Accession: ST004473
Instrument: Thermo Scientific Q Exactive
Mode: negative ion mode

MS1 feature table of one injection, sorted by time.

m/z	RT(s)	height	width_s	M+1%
141.092	161	1.0e6	6	-
389.147	161	9.8e5	5	-
359.245	161	9.8e5	13	-
173.082	161	7.2e5	6	-
230.111	161	5.9e5	9	-
479.374	161	1.5e6	4	-
417.250	161	1.2e6	6	-
245.139	161	1.1e6	7	-
113.024	161	7.2e5	7	-
401.146	161	6.0e5	5	-
314.242	161	5.9e5	3	-
333.207	161	5.9e5	3	-
405.250	161	5.6e5	3	-
320.099	161	4.7e5	2	-
139.076	162	1.7e6	7	-
203.093	162	1.7e6	6	-
183.066	162	1.7e6	8	-
445.209	162	1.6e6	6	-
347.208	162	1.5e6	7	-
153.092	162	1.5e6	9	-
195.103	162	1.5e6	9	-
158.061	162	1.4e6	8	-
125.097	162	9.6e5	9	-
141.056	162	9.4e5	10	-
378.141	162	8.6e5	4	-
362.191	162	7.9e5	6	-
403.161	162	7.8e5	10	-
123.082	162	7.8e5	7	-
461.251	162	6.9e5	3	86
857.519	162	6.6e5	2	-
121.066	162	5.7e5	6	-
111.082	162	5.6e5	3	-
344.144	162	5.4e5	4	-
179.108	162	4.7e5	2	-
217.072	162	1.6e6	4	-
377.183	162	1.5e6	4	-
171.066	162	1.4e6	7	-
199.061	162	1.4e6	8	-
137.061	162	1.3e6	8	-
167.071	162	1.2e6	8	-
317.197	162	9.5e5	8	-
151.040	162	9.4e5	8	-
139.040	162	9.3e5	6	-
361.224	162	8.7e5	9	-
95.050	162	7.7e5	6	-
345.119	162	6.5e5	12	-
334.115	162	6.5e5	2	-
391.198	162	6.1e5	2	-
90.019	162	6.0e5	6	-
469.207	162	5.9e5	4	-
136.892	162	1.2e6	2	-
247.119	162	1.2e6	4	-
155.108	162	8.6e5	6	-
291.145	162	7.4e5	3	-
299.027	162	7.1e5	2	-
433.245	162	6.9e5	6	-
246.107	162	6.9e5	6	-
305.125	162	6.6e5	3	-
411.204	162	6.5e5	5	-
397.259	162	4.8e5	2	-
321.156	162	1.7e6	3	-
115.076	162	1.5e6	6	-
261.098	162	1.4e6	7	-
261.134	162	1.3e6	7	-
127.076	162	1.2e6	6	-
307.140	162	1.1e6	3	-
275.150	162	1.0e6	5	-
187.134	162	6.3e5	3	-
355.249	162	5.5e5	5	-
291.065	162	5.3e5	3	-
277.085	163	1.5e6	3	-
291.101	163	1.4e6	3	-
289.085	163	1.4e6	2	-
467.206	163	1.1e6	3	-
305.116	163	1.1e6	2	-
465.190	163	9.9e5	3	-
347.126	163	9.7e5	2	-
425.159	163	8.5e5	3	-
335.163	163	7.4e5	3	-
580.362	163	7.2e5	2	-
323.163	163	6.6e5	3	-
319.177	163	6.6e5	2	-
337.123	163	6.1e5	2	-
405.132	163	6.0e5	3	-
507.237	163	4.7e5	2	-
363.122	163	1.8e6	3	-
293.117	163	1.7e6	3	-
451.211	163	1.5e6	3	-
395.184	163	1.5e6	3	-
341.138	163	1.3e6	3	-
391.153	163	1.2e6	3	-
305.080	163	1.2e6	4	-
363.157	163	1.1e6	3	-
281.116	163	1.1e6	3	-
325.143	163	1.1e6	2	-
377.137	163	1.0e6	3	-
465.226	163	1.0e6	3	-
265.085	163	1.0e6	3	-
395.148	163	9.9e5	3	-
439.283	163	9.9e5	3	-
449.194	163	9.5e5	2	-
333.111	163	9.5e5	3	-
339.122	163	9.4e5	2	-
319.096	163	9.2e5	3	-
217.108	163	9.2e5	28	-
263.069	163	9.1e5	3	-
297.111	163	8.7e5	2	-
335.091	163	8.4e5	4	-
397.163	163	8.3e5	3	-
367.117	163	8.2e5	3	-
479.206	163	8.2e5	3	-
451.174	163	8.1e5	3	-
283.096	163	7.3e5	2	-
337.216	163	7.2e5	3	-
379.188	163	7.0e5	3	-
439.211	163	6.8e5	2	-
265.121	163	6.6e5	2	-
411.161	163	6.4e5	3	-
419.148	163	6.4e5	2	-
391.117	163	6.4e5	3	-
339.139	163	6.1e5	2	-
263.106	163	6.0e5	2	-
377.173	163	5.7e5	2	-
463.210	163	5.6e5	2	-
433.163	163	5.4e5	3	-
375.121	163	5.4e5	3	-
351.104	163	5.4e5	4	-
279.137	163	5.1e5	3	-
493.222	163	5.1e5	2	-
453.191	163	5.0e5	2	-
435.215	163	4.9e5	2	-
455.206	163	4.8e5	2	-
463.175	163	4.5e5	3	-
423.180	164	1.7e6	4	-
349.106	164	1.7e6	3	-
379.153	164	1.6e6	4	-
407.148	164	1.5e6	3	-
159.066	164	1.5e6	23	-
337.107	164	1.5e6	3	-
251.069	164	1.5e6	3	-
411.179	164	1.3e6	3	-
421.164	164	1.2e6	4	-
259.155	164	1.2e6	12	-
351.158	164	1.1e6	3	-
295.132	164	1.1e6	2	-
367.153	164	1.0e6	4	-
571.290	164	1.0e6	4	-
437.159	164	9.8e5	4	-
435.179	164	9.5e5	3	-
297.092	164	9.0e5	3	-
355.153	164	8.7e5	3	-
281.097	164	8.7e5	2	-
381.169	164	8.6e5	3	-
339.158	164	8.5e5	2	-
410.201	164	8.5e5	5	-
481.221	164	8.4e5	3	-
453.227	164	8.2e5	2	-
281.080	164	8.1e5	4	-
437.195	164	8.1e5	3	-
423.143	164	7.9e5	3	-
405.168	164	7.6e5	2	-
421.199	164	7.0e5	2	-
237.090	164	6.9e5	3	-
353.174	164	6.8e5	3	-
323.108	164	6.8e5	3	-
309.075	164	6.0e5	3	-
311.091	164	6.0e5	2	-
242.176	164	5.9e5	2	-
509.252	164	5.9e5	3	-
309.148	164	5.5e5	2	-
425.177	164	5.3e5	3	-
409.145	164	5.3e5	2	-
397.200	164	5.2e5	2	-
235.074	164	5.2e5	3	-
449.175	164	4.9e5	2	-
381.114	164	4.5e5	3	-
361.106	164	4.5e5	2	-
237.054	164	1.6e6	4	-
379.117	164	1.5e6	4	-
71.014	164	1.2e6	55	-
427.170	164	1.0e6	3	-
279.064	164	7.9e5	4	-
469.221	164	5.5e5	3	-
435.143	164	5.4e5	3	-
239.051	164	4.9e5	3	-
421.127	164	4.5e5	2	-
257.176	164	1.8e6	6	-
476.279	164	1.1e6	4	-
381.133	164	8.2e5	5	-
496.268	164	8.1e5	3	-
325.087	164	5.9e5	4	-
439.175	164	5.6e5	2	-
311.108	164	5.0e5	2	-
425.195	164	4.7e5	3	-
273.171	165	1.4e6	6	-
478.295	165	7.1e5	4	-
568.268	165	5.6e5	3	-
632.301	165	5.3e5	4	-
195.043	165	4.1e5	6	-
253.085	165	4.0e5	5	-
462.287	165	3.8e5	5	-
528.309	165	6.3e5	4	-
307.112	165	5.1e5	6	-
544.318	165	4.2e5	4	-
166.835	165	3.3e5	7	-
164.840	166	7.4e5	8	-
557.322	166	5.6e5	4	-
818.530	166	3.0e5	22	-
319.241	166	1.2e6	10	22
291.210	166	8.0e5	8	-
816.532	166	7.9e5	25	-
840.533	166	6.2e5	21	58
339.210	166	4.7e5	9	-
464.302	166	4.7e5	14	-
498.263	166	3.4e5	5	-
315.210	166	3.3e5	7	-
280.237	166	3.0e5	22	-
293.207	166	2.5e5	10	-
380.489	166	2.4e5	9	-
94.991	166	2.4e5	14	-
513.995	166	2.3e5	18	-
317.226	166	3.5e5	6	-
382.486	167	5.3e5	17	-
435.489	167	3.8e5	13	-
304.237	167	3.3e5	16	-
123.949	167	1.7e6	17	-
383.485	167	5.4e5	15	-
302.982	167	3.8e5	13	-
125.946	167	1.8e6	16	-
162.843	167	8.1e5	8	-
407.989	167	6.6e5	20	-
321.238	167	4.7e5	8	-
127.017	167	3.6e5	17	-
436.488	167	3.5e5	16	-
275.481	167	3.1e5	12	-
282.252	167	3.0e5	18	-
303.980	168	1.6e6	21	-
254.982	168	3.2e5	7	-
99.926	168	2.3e5	3	-
514.994	168	2.3e5	11	-
411.984	168	4.8e5	15	-
110.917	168	3.4e5	15	-
409.986	169	1.0e6	18	-
437.486	169	4.2e5	11	-
488.493	169	3.8e5	13	-
492.486	169	2.3e5	11	-
438.485	169	2.6e5	11	-
356.983	169	1.6e6	18	-
464.987	169	9.0e5	20	25
598.493	169	2.1e5	15	-
462.990	170	1.3e6	23	-
357.982	170	6.8e5	17	-
305.977	170	6.4e5	19	-
489.491	170	4.6e5	15	-
410.985	170	3.6e5	14	-
332.479	170	3.5e5	16	-
297.099	170	2.6e5	11	-
328.485	170	1.3e6	17	-
358.980	170	6.9e5	15	-
91.967	170	6.0e5	17	-
490.490	170	4.3e5	14	-
381.488	170	3.8e5	15	-
491.488	170	2.9e5	15	-
458.996	170	2.7e5	18	-
74.940	170	1.1e6	20	-
106.923	170	9.1e5	18	-
331.480	170	6.9e5	18	-
515.993	170	4.7e5	20	54
384.483	170	3.8e5	15	-
623.996	170	2.8e5	17	-
487.494	170	2.3e5	14	-
248.980	170	1.8e6	22	-
329.483	170	1.5e6	19	-
250.977	170	1.1e6	22	-
246.982	170	1.1e6	22	-
460.993	170	7.6e5	22	-
463.988	170	6.3e5	15	-
127.943	170	6.1e5	18	-
408.988	170	4.4e5	15	-
252.974	170	4.0e5	17	-
146.967	170	3.4e5	14	-
385.482	170	2.4e5	12	-
330.482	171	1.2e6	17	-
352.989	171	3.3e5	17	-
498.990	171	3.0e5	14	-
499.656	171	2.7e5	10	-
355.985	171	1.1e6	15	-
108.920	171	9.5e5	20	-
299.986	171	9.4e5	20	-
498.325	171	2.4e5	11	-
199.970	172	7.9e5	20	-
836.009	172	2.8e5	12	-
543.492	172	2.2e5	13	-
354.986	173	1.3e6	19	-
461.991	173	4.6e5	16	-
596.496	173	2.5e5	17	-
327.486	174	6.4e5	15	-
838.006	174	3.3e5	14	-
173.082	174	2.9e5	22	-
837.008	174	2.3e5	12	-
353.988	175	4.6e5	17	-
131.035	175	3.2e5	24	-
151.040	175	2.4e5	39	-
159.086	176	2.9e5	27	-
77.015	176	2.7e5	21	-
145.051	177	6.3e5	27	-
108.029	177	3.5e5	21	-
189.041	177	5.5e5	30	-
103.040	177	4.1e5	31	-
123.048	178	5.9e5	20	-
92.035	178	4.2e5	25	-
792.533	178	3.0e5	23	-
622.998	178	2.2e5	13	-
75.009	178	1.2e6	40	-
158.082	178	3.8e5	24	-
219.088	178	3.5e5	32	-
198.954	178	3.4e5	30	-
117.056	178	3.1e5	51	-
118.970	178	2.4e5	42	-
144.870	179	2.6e5	21	-
88.004	179	2.5e5	44	-
277.129	179	2.5e5	31	-
105.038	180	2.8e5	32	-
146.867	180	2.3e5	21	-
99.009	181	2.4e5	21	-
96.922	181	7.5e5	52	-
200.932	181	2.3e5	42	-
134.047	182	2.6e5	46	-
121.031	182	2.5e5	23	-
116.973	184	7.0e5	42	-
218.103	184	1.0e6	33	-
330.919	184	2.8e5	38	-
122.033	184	2.3e5	75	-
130.087	186	1.1e6	51	-
116.072	186	6.9e5	48	-
254.080	186	2.3e5	35	-
94.981	187	2.4e5	35	-
208.935	188	5.6e5	32	-
252.942	188	2.2e5	40	-
179.038	189	3.0e5	48	-
210.932	189	2.4e5	28	-
167.066	189	2.3e5	41	-
138.020	190	2.3e5	77	-
120.038	190	2.2e5	50	-
119.017	190	2.5e5	43	-
86.000	192	1.2e6	52	-
159.066	199	3.7e5	2	-
106.041	200	2.2e5	2	-
159.066	201	3.2e5	6	-
87.045	204	3.2e5	120	-
159.066	213	2.9e5	4	-
219.176	218	2.5e5	65	-
106.041	222	2.3e5	2	-
279.615	222	2.4e5	10	30
144.046	222	1.1e6	21	-
265.148	222	2.9e5	24	16
269.249	223	3.1e5	11	21
159.064	224	1.1e6	19	6
253.218	224	5.4e5	11	19
339.200	224	4.2e5	24	-
311.169	224	7.3e5	24	-
325.185	224	6.3e5	24	-
297.153	224	3.9e5	25	-
135.045	225	5.6e5	25	-
241.218	226	4.9e5	11	-
255.197	226	3.5e5	12	-
248.080	227	1.0e6	11	25
126.905	227	2.3e5	28	-
227.202	228	7.4e5	11	18
208.986	229	2.2e5	22	-
223.997	231	3.2e5	12	-
199.170	232	8.1e5	9	13
293.176	232	8.5e5	9	17
277.130	232	2.7e5	18	16
329.153	232	2.7e5	9	24
146.025	232	2.6e5	27	-
116.004	233	3.1e5	202	-
229.145	233	5.1e5	11	15
245.067	234	3.0e5	14	-
275.114	234	2.5e5	17	-
253.085	234	3.0e5	16	-
325.106	234	2.3e5	14	-
289.130	234	7.5e5	9	-
269.212	234	3.8e5	9	-
171.030	235	2.1e5	9	-
98.949	235	8.3e5	6	-
217.108	235	4.2e5	11	-
215.056	235	3.0e5	12	-
100.946	235	2.3e5	9	-
243.160	236	3.2e5	8	-
299.259	236	2.2e5	7	-
171.139	237	6.6e5	8	12
244.138	237	2.6e5	6	-
299.078	237	3.1e5	8	-
157.123	237	1.8e6	6	11
273.135	238	1.6e6	7	14
311.127	238	2.7e5	8	-
248.998	238	1.6e6	9	-
227.166	238	1.1e6	5	16
309.111	238	2.8e5	8	-
